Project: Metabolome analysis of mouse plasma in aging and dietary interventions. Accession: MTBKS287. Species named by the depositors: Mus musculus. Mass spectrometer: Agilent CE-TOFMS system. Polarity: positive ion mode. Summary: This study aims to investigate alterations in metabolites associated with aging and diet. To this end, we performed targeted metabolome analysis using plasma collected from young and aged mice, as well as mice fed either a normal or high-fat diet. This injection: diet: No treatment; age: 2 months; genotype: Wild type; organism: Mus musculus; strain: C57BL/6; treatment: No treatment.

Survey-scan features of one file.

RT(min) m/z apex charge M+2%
8.85 67.342 2.5e3 - -
8.86 66.024 8.8e3 - -
8.86 64.017 3.6e3 - -
8.87 385.291 2.7e3 - -
8.87 182.038 2.3e3 - -
8.88 66.945 3.2e3 - -
8.88 101.013 2.8e3 - -
8.89 165.007 2.7e3 - -
8.91 67.021 3.1e3 - -
8.93 65.958 9.0e3 - -
8.94 93.050 4.4e3 - -
8.95 129.033 9.7e3 - -
8.95 66.728 4.0e3 - -
8.98 182.033 3.3e3 - -
8.99 116.986 4.5e3 - -
8.99 93.054 4.2e3 - -
8.99 107.069 3.6e3 - -
8.99 267.228 2.8e3 - -
8.99 117.010 2.6e3 - -
9.04 201.117 2.3e3 - -
9.05 93.050 4.3e3 - -
9.05 84.961 2.9e3 - -
9.07 165.063 8.2e3 1 -
9.07 162.991 5.2e3 - -
9.08 66.230 8.3e3 - -
9.08 151.094 4.8e3 - -
9.08 135.024 4.1e3 - -
9.08 67.026 3.3e3 - -
9.08 165.014 2.8e3 - -
9.09 197.224 2.5e3 - -
9.09 51.105 2.3e3 - -
9.11 66.710 4.1e3 - -
9.13 425.213 6.5e3 - -
9.13 117.011 2.6e3 - -
9.13 67.342 2.4e3 - -
9.15 153.031 6.5e3 - -
9.15 68.017 4.5e3 - -
9.15 267.228 2.4e3 - -
9.16 66.465 5.5e3 - -
9.17 385.291 2.4e3 - -
9.19 135.028 3.5e3 - -
9.20 297.245 2.5e3 - -
9.21 377.323 3.1e3 - -
9.24 66.879 3.2e3 - -
9.26 385.291 2.4e3 - -
9.27 67.333 2.7e3 - -
9.27 197.224 2.3e3 - -
9.28 129.033 9.8e3 - -
9.28 425.219 6.3e3 - -
9.29 66.253 7.8e3 - -
9.29 93.054 4.3e3 - -
9.30 129.029 1.1e4 - -
9.30 66.601 4.6e3 - -
9.30 161.059 4.0e3 - -
9.30 107.073 3.8e3 - -
9.33 117.092 9.0e3 - -
9.33 66.300 7.0e3 - -
9.33 152.130 3.0e3 - -
9.33 251.073 2.3e3 - -
9.33 197.229 2.3e3 - -
9.34 97.171 3.6e3 - -
9.35 116.986 5.2e3 - -
9.35 162.995 3.4e3 - -
9.35 267.229 2.3e3 - -
9.37 117.009 2.8e3 - -
9.37 267.234 2.6e3 - -
9.38 425.219 6.6e3 - -
9.39 64.980 2.6e3 - -
9.41 87.081 2.3e3 - -
9.44 151.094 4.7e3 - -
9.44 162.991 4.4e3 - -
9.45 68.020 4.0e3 - -
9.45 66.837 3.8e3 - -
9.47 66.230 8.1e3 - -
9.48 83.149 2.5e3 - -
9.48 67.503 2.2e3 - -
9.51 66.196 9.6e3 - -
9.51 66.813 3.7e3 - -
9.54 67.162 3.3e3 - -
9.54 117.006 2.8e3 - -
9.55 165.059 6.7e3 - -
9.56 153.031 6.4e3 - -
9.58 425.213 6.8e3 - -
9.58 66.851 3.5e3 - -
9.58 197.229 2.3e3 - -
9.60 65.921 1.0e4 - -
9.60 107.069 3.9e3 - -
9.61 116.986 5.2e3 - -
9.61 297.239 2.8e3 - -
9.61 84.963 2.7e3 - -
9.63 203.078 2.7e3 - -
9.64 153.036 7.0e3 - -
9.65 66.493 5.1e3 - -
9.65 197.224 2.5e3 - -
9.67 68.072 2.4e3 - -
9.68 97.203 2.2e3 - -
9.71 65.949 9.2e3 - -
9.71 161.054 3.7e3 - -
9.73 66.343 6.5e3 - -
9.73 66.738 4.0e3 - -
9.73 182.033 3.2e3 - -
9.74 67.026 3.2e3 - -
9.75 68.022 4.1e3 - -
9.76 67.304 2.6e3 - -
9.78 66.230 8.1e3 - -
9.78 62.061 6.8e3 - -
9.78 100.076 3.0e3 - -
9.78 64.016 2.8e3 - -
9.79 66.196 9.6e3 - -
9.79 51.105 2.3e3 - -
9.81 66.301 7.4e3 - -
9.83 65.991 8.9e3 - -
9.87 153.031 6.6e3 - -
9.87 297.245 2.6e3 - -
9.87 164.985 2.6e3 - -
9.88 116.986 8.4e3 - -
9.88 165.059 8.3e3 1 -
9.88 219.055 6.3e3 - -
9.88 162.991 6.0e3 - -
9.88 135.028 4.3e3 - -
9.88 84.959 3.5e3 - -
9.88 137.032 2.7e3 - -
9.88 67.300 2.7e3 - -
9.88 111.991 2.4e3 - -
9.91 385.291 2.8e3 - -
9.91 297.239 2.8e3 - -
9.93 66.441 5.6e3 - -
9.96 68.020 4.0e3 - -
9.97 67.026 3.0e3 - -
9.98 66.019 8.7e3 - -
10.05 66.277 7.3e3 - -
10.05 66.794 3.8e3 - -
10.05 67.370 2.4e3 - -
10.06 223.103 2.2e3 - -
10.09 87.077 2.5e3 - -
10.11 153.031 7.6e3 - -
10.11 135.024 3.9e3 - -
10.11 165.015 2.6e3 - -
10.13 66.371 6.0e3 - -
10.14 66.531 5.1e3 - -
10.14 251.073 2.9e3 - -
10.14 97.203 2.2e3 - -
10.15 161.059 3.9e3 - -
10.16 125.039 2.8e3 - -
10.17 60.081 1.2e4 - -
10.17 161.054 3.7e3 - -
10.19 197.229 2.3e3 - -
10.20 66.230 8.1e3 - -
10.20 267.229 2.4e3 - -
10.23 97.203 2.4e3 - -
10.24 135.028 3.2e3 - -
10.25 153.031 6.8e3 - -
10.25 116.986 4.2e3 - -
10.26 117.010 2.5e3 - -
10.29 66.254 7.9e3 - -
10.29 68.016 4.0e3 - -
10.29 64.980 2.7e3 - -
10.29 182.038 2.5e3 - -
10.29 67.437 2.3e3 - -
10.30 66.757 3.9e3 - -
10.30 135.024 3.1e3 - -
10.31 66.465 5.3e3 - -
10.31 67.238 2.7e3 - -
10.31 59.050 2.5e3 - -
10.33 55.037 9.8e3 - -
10.33 66.196 9.5e3 - -
10.34 83.149 2.6e3 - -
10.35 66.785 3.7e3 - -
10.35 377.330 3.2e3 - -
10.35 297.246 2.5e3 - -
10.36 67.162 3.5e3 - -
10.36 267.235 2.3e3 - -
10.37 369.302 4.7e3 - -
10.37 87.046 2.9e3 - -
10.37 457.346 2.6e3 - -
10.38 65.949 9.3e3 - -
10.38 66.427 5.7e3 - -
10.39 68.020 4.2e3 - -
10.40 65.860 1.1e4 - -
10.40 197.229 2.3e3 - -
10.41 71.071 8.9e3 - -
10.41 66.540 4.9e3 - -
10.41 57.052 4.8e3 - -
10.41 141.111 3.9e3 - -
10.41 135.028 3.4e3 - -
10.43 165.015 2.6e3 - -
10.45 114.062 5.8e3 - -
10.45 161.055 3.6e3 - -
10.45 267.229 2.3e3 - -
10.48 68.019 4.3e3 - -
10.48 67.314 2.6e3 - -
10.49 64.017 2.7e3 - -
10.49 67.418 2.3e3 - -
10.50 97.172 3.5e3 - -
10.50 297.239 2.8e3 - -
10.54 66.681 4.2e3 - -
10.54 135.028 3.4e3 - -
10.54 64.984 2.8e3 - -
10.56 87.080 2.3e3 - -
10.57 68.072 2.4e3 - -
10.58 121.069 2.6e3 - -
10.58 67.489 2.2e3 - -
10.59 66.842 3.5e3 - -
10.60 65.972 9.0e3 - -
10.60 66.917 3.1e3 - -
10.63 84.077 2.7e3 - -
10.64 55.037 9.5e3 - -
10.65 135.024 3.2e3 - -
10.65 201.112 2.4e3 - -
10.66 153.031 6.1e3 - -
10.67 117.010 2.5e3 - -
10.69 67.333 2.6e3 - -
10.70 457.353 3.0e3 - -
10.71 129.029 9.9e3 - -
10.75 66.644 4.3e3 - -
10.77 64.980 3.1e3 - -
10.77 413.331 2.9e3 - -
10.77 64.020 2.7e3 - -
10.78 65.977 9.0e3 - -
10.79 137.032 2.3e3 - -
10.80 66.569 4.5e3 - -
10.80 87.081 2.6e3 - -
10.81 66.019 8.8e3 - -
10.81 66.254 7.7e3 - -
10.83 267.229 2.4e3 - -
10.84 135.024 3.5e3 - -
10.85 162.991 3.7e3 - -
10.85 297.245 2.6e3 - -
10.86 116.986 4.6e3 - -
10.86 377.322 3.1e3 - -
10.87 66.625 4.4e3 - -
10.87 67.276 2.7e3 - -
10.89 162.996 4.1e3 - -
10.90 66.794 3.7e3 - -
10.91 66.230 7.8e3 - -
10.91 64.020 2.3e3 - -
10.93 129.033 9.2e3 - -
10.94 67.026 3.1e3 - -
10.94 117.010 2.6e3 - -
10.95 84.073 2.3e3 - -
10.96 377.329 2.9e3 - -
10.97 403.237 6.3e3 - -
10.97 197.224 2.4e3 - -
10.98 182.033 2.9e3 - -
10.98 67.356 2.5e3 - -
10.99 66.254 7.6e3 - -
10.99 64.016 2.9e3 - -
11.00 153.031 6.8e3 - -
11.00 107.069 3.9e3 - -
11.01 66.686 3.9e3 - -
11.01 68.072 2.6e3 - -
11.03 68.022 4.2e3 - -
11.03 377.323 2.8e3 - -
11.04 66.376 6.4e3 - -
11.04 66.437 5.7e3 - -
11.04 201.112 2.3e3 - -
11.04 267.235 2.3e3 - -
11.05 66.301 6.9e3 - -
11.05 66.324 6.6e3 - -
11.06 66.348 6.2e3 - -
11.06 135.028 3.5e3 - -
11.07 66.795 3.6e3 - -
11.07 67.314 2.6e3 - -
11.08 65.888 1.0e4 - -
11.08 93.051 4.9e3 - -
11.09 297.239 2.8e3 - -
11.10 97.172 3.4e3 - -
11.10 67.192 3.2e3 - -
11.14 457.353 2.8e3 - -
11.16 116.986 5.2e3 - -
11.16 162.991 5.1e3 - -
11.16 137.032 2.4e3 - -
11.16 164.985 2.4e3 - -
11.17 153.035 6.9e3 - -
11.17 84.961 3.0e3 - -
11.19 66.319 6.5e3 - -
11.20 107.069 3.9e3 - -
11.21 66.024 9.0e3 - -
11.23 135.028 3.3e3 - -
11.24 65.916 9.9e3 - -
11.25 153.032 6.3e3 - -
11.25 197.229 2.3e3 - -
11.26 68.018 4.5e3 - -
11.26 97.173 3.4e3 - -
11.30 114.067 9.3e3 - -
11.30 161.059 4.0e3 - -
11.30 64.985 2.8e3 - -
11.30 100.081 2.6e3 - -
11.30 67.484 2.4e3 - -
11.33 64.905 2.3e3 - -
11.35 68.022 4.0e3 - -
11.36 67.228 3.0e3 - -
11.37 116.986 4.9e3 - -
11.38 297.245 2.5e3 - -
11.38 64.942 2.4e3 - -
11.41 123.056 3.2e3 - -
11.45 457.354 2.9e3 - -
11.45 64.020 2.7e3 - -
11.45 201.112 2.5e3 - -
11.46 165.063 7.8e3 - -
11.48 66.254 7.9e3 - -
11.48 153.031 6.8e3 - -
11.48 66.997 3.1e3 - -
11.48 297.239 2.8e3 - -
11.50 66.024 8.9e3 - -
11.51 65.987 9.0e3 - -
11.51 66.615 4.6e3 - -
11.51 83.150 2.5e3 - -
11.54 425.213 6.8e3 - -
11.56 55.037 9.8e3 - -
11.57 65.921 9.7e3 - -
11.57 165.015 2.4e3 - -
11.57 117.006 2.3e3 - -
11.57 171.097 2.2e3 - -
11.58 170.094 9.7e3 - -
11.58 66.230 8.0e3 - -
11.58 66.545 4.7e3 - -
11.59 66.578 4.8e3 - -
11.64 135.028 3.6e3 - -
11.64 67.276 2.7e3 - -
11.65 67.441 2.4e3 - -
11.66 197.229 2.6e3 - -
11.67 68.021 4.4e3 - -
11.67 107.069 3.9e3 - -
11.67 297.246 2.5e3 - -
11.67 64.881 2.3e3 - -
11.68 66.315 6.6e3 - -
11.68 100.076 2.9e3 - -
11.68 391.343 2.5e3 - -
11.69 87.082 2.3e3 - -
11.70 66.644 4.8e3 - -
11.71 153.036 7.0e3 - -
11.71 101.009 2.8e3 - -
11.73 165.059 7.6e3 - -
11.73 191.141 5.0e3 - -
11.74 64.018 2.6e3 - -
11.76 66.230 7.9e3 - -
11.76 68.017 4.1e3 - -
11.78 165.063 6.5e3 - -
11.78 267.229 2.4e3 - -
11.79 66.860 3.6e3 - -
11.79 135.024 3.1e3 - -
11.79 165.015 2.4e3 - -
11.80 84.077 2.2e3 - -
11.81 64.015 2.5e3 - -
11.84 153.031 6.6e3 - -
11.86 55.037 1.0e4 - -
11.88 67.446 2.3e3 - -
11.89 64.868 2.3e3 - -
11.94 66.230 8.3e3 - -
11.94 203.079 2.9e3 - -
11.95 65.991 8.9e3 - -
11.95 165.059 7.5e3 - -
11.97 297.239 2.8e3 1 -
11.97 83.150 2.6e3 - -
12.00 116.986 4.7e3 - -
12.03 73.063 6.2e3 - -
12.03 457.354 3.1e3 - -
12.03 84.963 2.4e3 - -
12.05 64.951 2.4e3 - -
12.06 66.578 4.6e3 - -
12.07 97.212 2.3e3 - -
12.08 457.346 2.7e3 - -
12.09 377.330 3.2e3 - -
12.09 125.039 2.5e3 - -
12.11 67.138 4.1e3 - -
12.11 67.181 3.2e3 - -
12.13 66.498 5.5e3 - -
12.13 135.028 3.9e3 - -
12.13 87.080 2.4e3 - -
12.14 66.992 3.2e3 - -
12.14 64.831 2.2e3 - -
12.15 153.031 7.0e3 - -
12.15 66.535 5.0e3 - -
12.16 162.991 4.9e3 - -
12.16 66.960 3.2e3 - -
12.16 84.963 2.4e3 - -
12.19 66.587 4.7e3 - -
12.19 251.073 2.6e3 - -
12.20 66.418 5.8e3 - -
12.20 161.059 3.8e3 - -
12.20 67.252 2.7e3 - -
12.21 251.080 2.3e3 - -
12.23 66.465 5.4e3 - -
12.23 297.240 2.4e3 1 -
12.25 67.238 2.8e3 - -
12.26 66.785 3.9e3 - -
12.26 197.224 2.4e3 - -
12.27 151.094 4.7e3 - -
12.27 83.150 2.6e3 - -
12.29 67.380 2.4e3 - -
12.30 64.016 2.9e3 - -
12.31 165.059 7.5e3 - -
12.33 66.795 3.7e3 - -
12.34 68.020 4.4e3 - -
12.34 135.024 3.5e3 - -
12.34 67.026 3.2e3 - -
12.35 369.295 4.4e3 - -
12.36 65.850 1.1e4 - -
12.36 66.254 7.6e3 - -
